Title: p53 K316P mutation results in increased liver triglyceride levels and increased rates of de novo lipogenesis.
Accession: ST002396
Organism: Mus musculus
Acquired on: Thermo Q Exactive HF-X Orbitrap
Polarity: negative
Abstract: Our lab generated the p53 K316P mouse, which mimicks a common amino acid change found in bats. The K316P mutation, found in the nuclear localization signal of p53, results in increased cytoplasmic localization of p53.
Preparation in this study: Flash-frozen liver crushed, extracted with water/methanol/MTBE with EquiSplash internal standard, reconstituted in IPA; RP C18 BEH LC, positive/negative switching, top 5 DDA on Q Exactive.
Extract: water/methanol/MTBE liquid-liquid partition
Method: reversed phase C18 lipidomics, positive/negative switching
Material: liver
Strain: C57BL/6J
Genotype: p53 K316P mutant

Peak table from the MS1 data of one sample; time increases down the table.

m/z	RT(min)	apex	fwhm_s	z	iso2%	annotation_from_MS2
465.3049	6.23	1.2e7	13	1	3
736.5209	6.61	4.2e6	12	1	12
564.3450	6.99	2.5e6	11	1	8
865.5043	7.25	2.3e7	10	1	18
933.4918	7.25	1.3e6	10	1	17
791.4885	7.45	1.6e6	11	1	10
841.5045	7.47	5.7e6	11	1	17	C48H75O10P [M-H]-
867.5198	7.55	2.2e6	10	1	18
790.5681	7.59	1.3e6	9	1	-
817.5043	7.64	2.5e7	10	1	15	PG 40:8, C46H75O10P [M-H]-
764.5518	7.64	6.6e6	10	1	16
885.4915	7.66	1.7e6	10	1	15
867.5198	7.85	4.6e6	8	1	19	C50H77O10P [M-H]-
793.5043	7.88	5.5e6	9	1	14	PG 38:6, C44H75O10P [M-H]-
843.5202	7.90	2.3e6	12	1	-
819.5202	7.93	1.4e6	10	-	-
604.4629	7.95	3.3e6	9	1	8
769.5039	8.04	8.5e6	9	1	12
854.4999	8.09	2.2e6	12	-	-
872.5464	8.14	3.6e6	13	1	17
869.5353	8.14	1.9e6	9	1	18
574.4520	8.19	2.8e6	18	1	8
855.5041	8.19	1.7e6	16	-	-	PI 36:5, C45H77O13P [M-H]-
618.4785	8.29	2.8e6	9	1	-
795.5202	8.29	1.9e6	9	1	-
922.5625	8.29	1.5e6	7	1	22
819.5200	8.34	2.3e7	9	1	15	C46H77O10P [M-H]-
887.5072	8.34	1.3e6	9	1	20	C47H77NaO12P-
784.4937	8.36	6.9e6	9	1	17	PE 40:9, C45H72NO8P [M-H]-
830.4996	8.36	3.0e6	13	-	-
831.5035	8.36	3.0e6	10	1	13
848.5462	8.39	1.8e7	9	-	-	PC 38:7, C46H78NO8P [M+HCOO]-
788.5251	8.39	5.6e6	9	-	-
881.5201	8.39	3.5e6	13	1	18	PI 38:6, C47H79O13P [M-H]-
850.5527	8.39	2.5e6	9	-	-
845.5350	8.39	2.0e6	10	1	21
734.4777	8.48	1.7e6	8	1	14	C41H70NO8P [M-H]-
822.5322	8.53	7.8e6	8	1	-
857.5199	8.53	3.8e6	8	1	14	PI 36:4, C45H79O13P [M-H]-
762.5066	8.53	2.2e6	12	1	-
898.5622	8.55	2.4e7	7	1	18
838.5421	8.55	5.9e6	7	1	19
798.5306	8.55	4.6e6	18	1	15	PC 34:4, C42H76NO8P [M+HCOO]-
821.5352	8.55	2.8e6	12	-	-
738.5093	8.55	1.7e6	16	1	14	C41H74NO8P [M-H]-
1604.0901	8.55	1.5e6	7	1	46
824.5466	8.58	4.8e7	7	1	14
764.5250	8.58	1.7e7	7	1	12
795.5198	8.58	7.9e6	8	1	15	C44H76O10P-
892.5335	8.58	1.7e6	8	1	-
788.5250	8.60	1.5e7	10	1	14	C45H76NO8P [M-H]-
1628.0920	8.60	2.1e6	7	1	45
848.5464	8.62	5.2e7	8	1	15
761.4970	8.62	4.6e6	7	-	-
916.5336	8.62	2.2e6	11	1	20
1652.0940	8.62	1.2e6	6	1	-
771.5196	8.74	1.8e7	8	1	11
942.5499	8.76	3.0e6	8	1	24
734.4780	8.76	2.5e6	7	1	-
874.5623	8.78	1.0e8	8	1	17
814.5413	8.78	3.0e7	8	1	16
881.5201	8.78	1.3e7	8	1	23	PI 38:6, C47H79O13P [M-H]-
810.5098	8.78	8.7e6	7	1	16	PE 42:10, C47H74NO8P [M-H]-
1704.1243	8.78	3.5e6	7	1	64
864.5338	8.78	1.5e6	8	1	48
736.4937	8.80	9.8e6	8	1	-	PE 36:5, C41H72NO8P [M-H]-
798.5311	8.80	8.3e6	8	1	16	PC 34:4, C42H76NO8P [M+HCOO]-
588.4678	8.80	5.9e6	8	1	6
738.5083	8.80	4.4e6	7	1	-
1590.0551	8.83	3.1e6	7	1	72
907.5360	8.83	2.5e6	8	1	20
1654.1109	8.83	1.9e6	7	1	-
1521.9938	8.83	1.4e6	7	1	49
760.4936	8.85	7.6e7	8	1	13
1540.0390	8.85	3.9e6	7	1	56
828.4810	8.85	3.5e6	11	1	-
824.5462	8.87	7.7e7	8	1	15	C44H78NO8P [M+HCOO]-
764.5248	8.87	2.6e7	8	1	13
745.5514	8.87	4.1e6	8	1	-	SM 34:2;O2, C39H77N2O6P [M+HCOO]-
685.5298	8.87	3.4e6	7	1	-
1604.0914	8.87	2.8e6	7	1	-
892.5318	8.87	2.0e6	8	1	-
848.5461	8.89	1.4e7	8	1	-
1407.0451	8.89	2.2e6	5	1	51
821.5350	8.92	4.7e6	7	1	-	PG 40:6, C46H79O10P [M-H]-
789.5249	8.92	2.6e6	12	-	-
627.5004	8.92	1.4e6	7	1	-
797.5352	8.94	2.9e6	8	-	-
774.5303	8.96	1.6e7	7	1	15
714.5089	8.96	6.7e6	7	1	-
900.5776	8.96	3.5e6	9	1	21	C50H82NO8P [M+HCOO]-
854.4969	8.96	1.5e6	5	1	-
1566.0558	8.96	1.4e6	5	1	35
629.5159	8.96	1.3e6	8	1	-
786.5095	8.98	5.1e7	7	1	16
806.4993	8.98	2.3e7	11	1	-	C44H73NO10P-
836.5459	8.98	5.3e6	7	1	-
719.4671	8.98	3.2e6	9	1	-
832.5148	8.98	3.1e6	19	-	-
1592.0727	9.01	3.4e6	5	1	52
